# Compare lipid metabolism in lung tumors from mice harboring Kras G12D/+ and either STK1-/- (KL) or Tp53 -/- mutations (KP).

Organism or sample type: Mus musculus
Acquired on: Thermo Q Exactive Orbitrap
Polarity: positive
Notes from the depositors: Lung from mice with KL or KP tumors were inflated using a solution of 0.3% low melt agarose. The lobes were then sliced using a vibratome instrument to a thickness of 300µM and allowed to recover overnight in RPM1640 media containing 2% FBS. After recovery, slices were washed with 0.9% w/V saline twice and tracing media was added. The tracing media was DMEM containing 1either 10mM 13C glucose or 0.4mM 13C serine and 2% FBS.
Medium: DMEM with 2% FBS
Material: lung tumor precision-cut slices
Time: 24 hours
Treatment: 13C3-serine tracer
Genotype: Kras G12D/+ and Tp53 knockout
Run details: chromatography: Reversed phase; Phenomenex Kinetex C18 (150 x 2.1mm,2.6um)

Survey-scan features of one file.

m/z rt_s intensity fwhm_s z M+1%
890.663 822 2.1e6 9 - -
874.631 822 2.0e6 5 1 65
645.545 822 1.7e6 5 - -
824.696 822 1.2e6 8 1 69
1526.352 822 7.7e5 5 - -
640.624 823 4.0e6 6 1 40
820.716 823 1.4e6 7 - -
844.669 824 4.2e6 10 - -
576.506 824 9.5e5 13 - -
865.649 824 8.0e5 9 - -
831.694 824 6.5e5 5 - -
837.682 824 5.7e6 8 1 73
535.508 824 3.0e6 8 1 40
570.545 824 2.4e6 8 1 45
1002.773 824 1.6e6 6 1 65
691.526 824 1.5e6 6 1 45
1076.788 824 9.6e5 5 1 60
916.678 825 4.2e6 8 1 54
669.545 825 2.5e6 5 1 42
553.519 825 2.4e6 9 - -
554.522 825 1.5e6 6 - -
623.501 825 5.5e6 6 1 44
823.665 825 4.2e6 7 1 44
859.757 825 2.5e6 18 - -
862.768 825 2.2e6 16 1 37
624.619 825 1.7e6 6 1 30
647.571 825 1.3e6 5 - -
926.759 825 8.7e5 15 - -
639.475 825 7.8e5 6 - -
839.553 825 6.3e5 50 - -
651.534 826 1.7e6 8 1 54
789.547 826 7.5e5 62 - -
622.613 826 3.7e6 7 1 62
609.524 826 2.2e6 6 1 50
801.622 826 1.7e6 6 - -
979.851 826 9.4e5 35 - -
700.551 826 6.5e5 6 - -
649.516 827 7.0e6 6 1 47
861.764 827 3.9e6 17 - -
858.754 827 3.7e6 19 - -
668.561 827 3.2e6 6 1 43
608.597 827 2.9e6 5 1 40
590.587 827 2.5e6 6 1 43
984.894 827 1.9e6 23 - -
909.773 827 1.8e6 15 1 37
665.490 827 1.1e6 7 - -
849.681 827 1.1e6 12 - -
876.684 827 1.1e6 8 - -
654.597 827 9.9e5 6 - -
815.553 827 8.1e5 21 - -
919.842 828 1.1e6 17 - -
962.757 828 1.1e6 5 - -
911.779 828 3.2e6 17 - -
810.682 828 3.0e6 6 1 41
732.590 828 2.5e6 6 1 43
660.558 828 1.7e6 6 1 46
779.695 828 1.3e6 10 - -
740.522 828 1.2e6 9 - -
688.620 828 1.1e6 3 - -
1052.789 828 1.1e6 7 1 48
848.613 828 9.5e5 5 - -
826.632 829 7.1e6 8 1 54
914.722 829 6.0e6 10 1 80
957.867 829 5.9e6 21 - -
864.707 829 5.3e6 10 1 71
875.657 829 3.9e6 31 - -
908.769 829 2.3e6 20 - -
838.712 829 2.1e6 6 1 59
916.832 829 1.7e6 21 1 63
860.760 829 1.0e6 14 - -
892.726 829 1.0e6 6 - -
738.603 829 1.0e6 13 - -
959.866 829 9.6e5 19 - -
964.739 829 9.3e5 13 1 87
804.648 829 8.6e5 11 1 57
872.614 829 8.4e5 5 - -
822.665 829 7.2e5 8 - -
913.787 829 7.1e5 11 - -
1029.792 829 1.1e6 6 - -
914.660 829 7.7e5 9 - -
1000.814 830 2.5e6 14 1 53
980.859 830 7.1e5 20 - -
961.795 830 7.0e5 12 - -
896.636 830 9.3e5 24 - -
808.621 831 5.0e6 7 1 55
1028.789 831 1.6e6 7 - -
813.547 831 1.4e6 29 - -
599.502 831 1.2e6 10 - -
942.741 831 7.6e5 15 - -
874.653 832 7.0e6 32 - -
654.618 832 6.3e6 8 1 50
667.527 832 6.0e6 6 1 44
778.691 832 2.6e6 12 - -
772.273 832 2.4e6 6 - -
958.868 832 2.1e6 29 - -
976.765 832 1.2e6 5 1 80
713.590 832 6.8e5 8 - -
683.501 832 6.8e5 4 - -
996.801 832 3.9e6 19 - -
876.660 832 1.3e6 26 - -
786.769 832 7.2e5 9 - -
772.666 833 9.1e5 14 1 68
897.639 833 7.3e5 17 - -
912.783 833 1.8e6 16 - -
773.274 833 1.7e6 6 - -
940.738 833 1.6e6 10 1 74
774.271 833 1.4e6 5 1 53
985.898 833 1.2e6 21 - -
694.610 833 9.6e5 10 1 43
745.631 833 8.2e5 8 - -
898.715 833 6.3e5 10 - -
625.516 834 5.4e6 5 1 39
999.811 834 3.7e6 18 - -
585.524 834 3.7e6 6 1 30
878.759 834 3.5e6 14 - -
954.750 834 3.3e6 13 1 59
997.804 834 3.1e6 17 1 51
910.821 834 2.8e6 38 1 70
951.740 834 2.4e6 17 1 65
774.637 834 1.8e6 8 1 54
804.780 834 1.5e6 10 1 66
978.848 834 1.4e6 36 - -
653.551 834 1.3e6 11 - -
712.587 834 1.3e6 6 - -
788.543 834 1.2e6 43 - -
1004.863 834 1.1e6 21 1 80
970.725 834 1.1e6 12 1 69
821.663 834 1.1e6 10 - -
967.715 834 8.8e5 9 - -
641.490 834 8.8e5 4 - -
656.624 834 8.0e5 8 - -
880.765 834 6.9e5 12 - -
643.527 834 4.6e6 9 1 47
670.576 834 3.9e6 5 1 43
800.698 834 1.6e6 5 - -
611.540 834 9.0e5 5 - -
938.853 834 7.6e5 17 - -
900.647 834 7.5e5 8 1 71
837.546 834 7.4e5 30 - -
806.569 834 6.5e5 23 - -
758.605 835 4.8e6 8 1 45
600.556 835 2.2e6 5 1 48
565.519 835 2.8e6 6 1 40
879.762 835 2.0e6 14 - -
621.545 836 2.3e6 9 1 41
915.795 836 9.2e5 13 - -
739.606 836 8.4e5 12 - -
802.704 836 8.4e5 4 - -
943.697 836 2.5e6 6 1 27
836.797 836 1.1e6 14 - -
844.724 837 3.8e6 7 - -
893.699 837 2.4e6 13 - -
652.550 837 2.0e6 5 - -
810.638 837 1.7e6 6 1 50
887.782 837 1.0e6 17 1 51
523.508 837 6.5e5 12 - -
800.653 837 2.1e6 8 1 53
886.782 837 1.0e6 15 - -
918.843 837 6.3e5 23 - -
579.534 838 7.3e6 6 1 37
561.524 838 6.1e6 6 1 36
776.652 838 4.4e6 7 1 55
942.694 838 3.6e6 7 - -
670.610 838 2.2e6 5 1 61
887.820 838 1.7e6 13 - -
992.755 838 1.3e6 14 - -
894.737 838 9.3e5 8 - -
835.793 838 3.4e6 27 - -
884.807 838 2.7e6 18 - -
896.709 838 2.6e6 16 1 59
883.806 838 1.8e6 13 - -
917.801 838 1.5e6 10 - -
853.715 838 1.4e6 7 - -
830.663 838 1.2e6 12 1 71
845.727 838 1.2e6 6 - -
1007.877 838 6.6e5 18 - -
1029.867 838 6.6e5 16 - -
740.640 838 6.5e5 9 - -
1731.520 838 6.5e5 7 - -
852.683 839 2.2e6 13 - -
881.801 839 1.3e6 4 - -
684.649 839 1.6e6 5 1 45
876.645 840 2.7e6 5 1 54
905.789 840 1.4e6 11 1 70
688.587 840 5.5e6 7 1 48
839.770 840 1.6e6 12 - -
970.785 840 1.5e6 26 - -
671.560 840 1.1e6 5 1 52
760.621 840 1.1e6 8 - -
855.743 840 1.1e6 5 1 65
854.719 840 1.0e6 7 - -
882.804 840 9.1e5 10 - -
602.512 840 6.5e5 8 - -
834.790 841 4.9e6 32 - -
692.654 841 3.3e6 6 1 54
885.811 841 2.6e6 14 - -
1646.369 841 1.5e6 5 1 86
914.792 841 1.4e6 10 - -
853.687 841 1.2e6 13 - -
944.754 841 1.1e6 12 1 60
615.579 841 9.1e5 7 - -
918.806 841 8.5e5 15 - -
728.634 841 2.1e6 17 1 56
714.602 841 1.8e6 10 1 48
1624.387 841 1.5e6 4 1 139
928.775 841 9.6e5 9 - -
834.754 842 6.1e6 20 1 62
650.645 842 4.4e6 4 1 57
665.590 842 3.2e6 6 - -
651.532 842 1.4e6 5 1 44
850.652 842 1.2e6 6 1 74
978.773 842 1.1e6 5 1 71
889.824 842 1.0e6 8 - -
614.623 842 9.4e5 5 - -
614.576 842 8.6e5 6 - -
814.798 842 7.7e5 4 - -
993.757 842 7.4e5 20 - -
919.741 842 6.4e5 5 - -
642.618 843 1.6e6 6 1 59
860.694 843 1.5e6 6 1 58
578.512 843 1.0e6 12 1 38
761.624 843 8.9e5 8 - -
825.835 843 6.9e5 18 - -
773.652 843 5.2e6 7 1 60
660.628 844 2.8e6 7 1 41
626.571 844 1.2e6 6 1 55
676.660 844 1.1e6 6 1 47
630.597 844 1.1e6 5 - -
591.534 844 9.2e5 7 - -
1628.392 844 7.3e5 6 1 96
726.543 844 6.5e5 13 - -
820.699 844 4.6e6 6 1 61
802.668 844 3.8e6 7 1 47
636.558 844 8.8e5 7 1 65
595.559 844 6.5e5 6 - -
681.618 845 7.2e6 6 1 46
894.693 845 6.5e6 10 1 72
658.649 845 8.4e5 7 - -
827.841 845 6.4e5 4 - -
856.678 845 1.1e6 6 - -
830.718 846 1.3e6 4 - -
784.622 846 1.2e6 8 - -
827.128 846 6.3e5 5 - -
853.654 847 2.3e6 8 1 57
654.639 847 1.2e6 7 - -
622.577 847 1.1e6 6 - -
623.580 847 9.1e5 5 - -
1652.375 847 6.6e5 6 1 97
838.631 847 1.0e6 7 - -
835.174 847 7.3e5 6 - -
1658.414 848 2.0e6 5 1 55
840.689 848 1.0e6 6 - -
831.720 848 6.6e5 8 - -
799.668 848 1.0e6 9 - -
785.625 848 7.2e5 8 - -
702.542 848 6.5e5 9 - -
826.667 849 1.3e6 9 1 66
636.628 849 8.9e5 4 1 59
1656.408 849 2.7e6 6 1 106
820.717 849 1.3e6 7 - -
872.636 849 7.3e5 9 - -
823.828 849 7.1e5 12 - -
806.772 850 1.4e6 14 - -
632.561 850 8.5e5 6 - -
863.697 850 5.5e6 8 1 50
807.776 850 2.3e6 13 - -
802.759 850 1.8e6 12 - -
880.677 850 1.1e6 7 - -
819.814 850 9.7e5 17 - -
1244.218 850 9.3e5 3 - -
798.746 851 2.4e6 19 - -
810.785 851 1.4e6 8 - -
586.591 851 1.1e6 5 - -
813.795 851 1.1e6 17 - -
1005.792 851 9.6e5 6 - -
580.602 851 8.4e5 5 - -
644.595 852 3.2e6 5 1 53
1004.789 852 8.9e5 7 - -
1245.221 852 8.8e5 4 1 66
587.595 852 7.9e5 5 - -
681.659 852 6.3e5 5 - -
664.587 852 5.9e6 7 - -
805.769 852 2.0e6 12 - -
803.762 852 1.8e6 12 1 67
811.790 852 1.8e6 17 1 60
647.561 852 1.3e6 6 - -
808.780 852 1.2e6 16 - -
845.727 852 1.1e6 10 - -
971.788 852 1.1e6 28 - -
821.821 852 9.6e5 15 - -
1270.235 853 1.7e6 4 1 83
1292.217 853 1.4e6 4 1 90
934.852 853 1.4e6 20 - -
721.590 853 9.6e5 14 - -
876.683 853 9.0e5 9 1 53
909.257 853 8.5e5 6 - -
820.817 853 7.1e5 17 - -
834.637 853 7.0e5 8 1 60
526.482 853 6.5e5 9 - -
818.663 854 7.4e6 9 1 51
809.782 854 2.0e6 19 - -
820.718 854 6.7e5 6 - -
906.259 854 2.4e6 5 1 64
677.654 854 1.7e6 5 1 43
719.644 854 8.3e5 13 - -
623.581 855 1.4e6 6 - -
1325.275 855 9.0e5 5 1 108
1528.358 855 6.9e5 7 - -
553.519 855 3.8e6 6 1 41
652.641 855 2.1e6 6 - -
636.655 855 1.8e6 6 - -
1303.294 855 1.4e6 6 1 88
896.877 855 1.1e6 17 - -
856.679 855 8.1e5 8 - -
1294.223 855 8.0e5 6 - -
699.607 855 6.6e5 19 - -
570.545 856 5.7e6 6 1 38
876.659 856 7.8e5 11 - -
1532.398 856 7.6e5 12 - -
612.608 856 4.4e6 6 1 45
622.577 856 3.6e6 7 - -
707.677 856 2.6e6 13 1 58
829.687 856 1.3e6 12 1 37
1318.233 857 6.6e6 5 1 99
686.584 857 2.8e6 6 1 50
892.729 857 1.7e6 13 - -
864.728 857 7.0e5 6 - -
1556.390 857 7.4e5 12 1 129
1531.394 857 6.7e5 5 - -
1579.377 858 8.0e5 12 1 63
1554.384 858 6.6e5 6 - -
828.683 858 2.0e6 16 - -
810.637 858 9.2e5 6 - -
1534.404 858 7.4e5 14 1 81
940.738 859 4.4e6 19 - -
718.640 859 3.5e6 17 - -
893.867 859 2.4e6 23 1 58
891.859 859 2.3e6 20 - -
653.663 859 2.7e6 6 - -
890.858 859 1.7e6 19 - -
887.846 859 1.6e6 12 1 71
883.773 859 1.4e6 11 - -
866.662 859 1.1e6 15 1 53
935.855 859 9.1e5 14 1 46
960.837 859 8.0e5 23 - -
872.638 859 6.7e5 46 - -
654.666 860 3.5e6 10 - -
597.545 860 2.3e6 6 1 44
897.881 860 1.2e6 9 1 68
812.672 860 7.1e5 21 - -
619.527 860 3.9e6 6 1 35
836.695 860 3.6e6 6 1 85
652.659 860 3.0e6 6 - -
920.753 860 1.4e6 8 1 60
696.686 860 1.1e6 5 - -
903.900 860 6.9e5 13 - -
1578.374 860 6.6e5 14 - -
941.742 861 3.1e6 19 1 34
930.838 861 2.9e6 21 - -
892.864 861 1.9e6 18 - -
953.809 861 6.5e5 12 - -
935.828 861 6.5e5 11 - -
858.739 861 5.5e6 6 1 55
909.810 861 5.5e6 22 - -
852.684 861 2.7e6 9 1 57
886.780 861 1.9e6 21 - -
1050.901 861 1.7e6 17 - -
954.750 861 1.6e6 11 1 51
828.744 861 7.1e5 13 - -
901.894 861 6.6e5 8 - -
943.714 862 1.1e6 19 - -
753.427 862 4.3e6 6 1 40
984.894 862 7.2e5 12 - -
828.647 863 6.6e6 7 1 51
577.517 863 6.3e6 8 1 30
840.727 863 3.1e6 5 - -
628.551 863 3.0e6 6 - -
790.692 863 2.6e6 14 - -
961.840 863 7.6e5 13 - -
1029.867 863 7.1e5 24 - -
930.751 863 5.2e6 15 - -
946.725 863 1.7e6 20 1 62
1225.138 863 8.5e5 5 1 118
862.710 863 7.8e5 5 - -
847.688 863 7.4e5 14 - -
772.650 863 6.5e5 20 - -
927.741 864 3.9e6 18 1 65
869.735 865 1.2e6 15 - -
1030.804 865 9.2e5 10 - -
606.618 865 8.5e5 13 - -
876.646 866 4.3e6 7 1 66
931.754 866 3.5e6 14 1 31
808.702 866 2.5e6 6 1 54
848.694 866 2.3e6 6 1 52
878.700 866 1.5e6 8 1 63
929.808 866 1.2e6 16 - -
613.555 866 6.9e5 7 - -
1323.269 866 6.7e5 7 - -
596.561 866 5.7e6 6 1 45
846.665 866 1.4e6 9 - -
